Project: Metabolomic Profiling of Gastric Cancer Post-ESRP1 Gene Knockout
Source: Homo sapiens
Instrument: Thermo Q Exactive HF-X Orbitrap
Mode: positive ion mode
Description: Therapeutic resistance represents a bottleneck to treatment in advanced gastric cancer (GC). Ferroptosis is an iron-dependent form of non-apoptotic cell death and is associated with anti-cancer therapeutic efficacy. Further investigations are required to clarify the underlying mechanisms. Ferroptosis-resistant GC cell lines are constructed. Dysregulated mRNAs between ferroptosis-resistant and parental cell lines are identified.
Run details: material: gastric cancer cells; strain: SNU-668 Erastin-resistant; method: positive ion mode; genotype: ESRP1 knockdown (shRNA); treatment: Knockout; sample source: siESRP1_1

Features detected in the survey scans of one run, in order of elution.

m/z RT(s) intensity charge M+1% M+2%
114.074 78 6.9e6 - - -
133.061 78 3.0e6 - - -
98.984 79 9.5e6 - - -
104.107 79 8.4e6 - - -
125.112 79 4.9e6 - - -
216.617 80 2.3e6 2 22 -
84.067 80 8.7e5 - - -
223.634 80 8.4e5 - - -
348.070 80 1.1e7 1 10 -
203.139 80 1.0e7 1 12 -
162.058 80 9.9e6 1 9 -
537.168 80 9.8e6 1 21 -
284.098 80 6.7e6 1 12 -
138.043 80 4.9e6 - - -
261.144 80 4.6e6 - - -
265.085 80 3.7e6 - - -
215.139 80 3.7e6 - - -
364.065 80 3.3e6 - - -
268.104 80 3.0e6 - - -
239.102 80 2.5e6 - - -
110.035 80 2.2e6 - - -
119.035 80 2.0e6 - - -
84.045 80 2.0e6 - - -
366.132 80 2.0e6 - - -
375.187 80 1.9e6 - - -
361.171 80 1.8e6 - - -
288.202 80 1.8e6 - - -
280.129 80 1.8e6 - - -
136.062 80 1.7e6 - - -
262.164 80 1.6e6 2 42 -
337.062 80 1.5e6 - - -
270.144 80 1.5e6 - - -
316.186 80 1.4e6 - - -
276.155 80 1.3e6 - - -
127.050 80 1.3e6 - - -
318.165 80 1.2e6 - - -
253.157 80 1.1e6 - - -
284.160 80 1.0e6 - - -
290.171 80 9.9e5 - - -
355.069 80 9.4e5 - - -
